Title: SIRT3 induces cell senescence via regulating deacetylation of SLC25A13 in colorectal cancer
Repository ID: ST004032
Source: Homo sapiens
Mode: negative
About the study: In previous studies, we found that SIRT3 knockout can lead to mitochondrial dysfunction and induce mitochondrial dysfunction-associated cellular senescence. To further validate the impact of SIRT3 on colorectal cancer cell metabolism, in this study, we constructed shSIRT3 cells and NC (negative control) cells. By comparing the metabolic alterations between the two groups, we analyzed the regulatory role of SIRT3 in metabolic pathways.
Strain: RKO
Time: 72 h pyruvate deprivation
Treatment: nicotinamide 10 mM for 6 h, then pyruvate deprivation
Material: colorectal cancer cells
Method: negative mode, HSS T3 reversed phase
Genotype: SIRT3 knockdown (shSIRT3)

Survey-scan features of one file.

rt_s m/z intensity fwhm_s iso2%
525 122.892 5.7e5 114 -
525 171.010 4.5e5 8 -
525 229.028 3.5e5 5 -
525 186.896 2.5e5 55 -
526 241.898 1.9e6 51 -
526 375.085 1.7e6 5 -
526 97.039 2.3e5 73 -
526 274.858 2.0e5 67 -
527 511.790 3.4e5 65 -
528 131.070 4.5e5 6 -
528 94.028 2.2e5 141 -
528 247.118 2.1e5 4 -
528 320.863 1.9e5 64 -
528 112.022 1.7e5 146 -
529 186.112 1.2e6 5 -
529 497.333 5.3e5 5 -
529 514.323 4.2e5 5 -
529 301.158 2.9e5 4 -
529 310.949 2.6e5 5 -
530 264.943 1.8e6 8 7
530 128.016 1.4e6 6 -
530 178.049 1.3e6 5 -
530 317.936 5.0e5 6 -
530 309.941 4.2e5 8 -
530 312.071 4.2e5 6 -
530 172.006 3.4e5 6 -
530 305.946 2.8e5 8 -
530 140.034 2.7e5 206 -
530 410.873 2.5e5 6 -
530 281.933 2.4e5 7 -
530 220.953 2.3e5 8 -
530 254.914 1.9e5 8 -
530 324.898 1.9e5 7 -
530 535.115 1.8e5 4 -
530 281.946 1.7e5 7 -
531 126.000 9.1e5 5 -
531 233.006 2.2e5 7 -
531 351.917 2.0e5 4 -
532 182.044 2.1e6 5 -
532 169.990 1.0e6 5 -
532 240.050 5.9e5 5 -
532 284.077 2.7e5 4 -
533 228.050 3.5e5 5 -
533 154.049 2.2e5 62 -
533 694.092 1.8e5 4 -
534 211.873 5.8e5 102 -
534 261.069 5.4e5 6 -
534 275.103 2.2e5 4 -
534 257.059 2.1e5 4 -
534 548.146 2.1e5 15 -
534 270.116 1.6e5 6 -
535 575.220 1.4e6 4 -
535 558.230 1.4e6 5 -
535 512.224 1.2e6 4 -
535 136.050 1.0e6 135 -
535 137.034 6.2e5 101 -
535 243.898 5.6e5 46 -
535 199.885 4.1e5 62 -
535 139.049 2.5e5 112 -
535 98.034 1.7e5 91 -
536 164.045 5.4e5 73 -
536 317.080 5.0e5 5 -
536 193.072 1.8e5 40 -
537 174.954 5.8e5 120 -
537 232.930 4.9e5 125 -
537 105.934 4.2e5 115 -
537 119.023 2.8e5 101 -
537 276.087 2.6e5 4 -
537 162.066 2.2e5 117 -
537 178.061 2.1e5 111 -
537 349.175 1.8e5 4 -
537 303.101 1.6e5 4 -
538 380.156 1.7e6 5 -
538 228.903 1.6e5 46 -
539 348.858 6.8e5 88 -
539 309.855 4.0e5 63 -
539 248.921 2.1e5 65 -
539 325.853 1.8e5 56 -
539 324.844 1.7e5 53 -
540 103.918 2.0e6 35 -
540 259.021 1.1e6 5 -
540 134.893 3.9e5 98 -
540 321.871 3.5e5 85 -
540 209.044 2.5e5 6 -
541 559.206 2.7e5 9 -
541 163.927 2.6e5 88 -
541 195.905 1.9e5 54 -
542 107.023 1.1e6 143 -
542 337.996 6.6e5 5 -
542 305.859 2.1e5 81 -
542 157.060 1.8e5 137 -
543 224.907 2.0e6 90 -
543 306.075 1.7e6 5 -
543 291.990 4.7e5 5 -
543 130.086 3.4e5 11 -
543 226.908 3.0e5 56 -
543 118.049 3.0e5 134 -
543 260.053 2.4e5 4 -
543 245.894 2.3e5 37 -
543 359.995 2.0e5 4 -
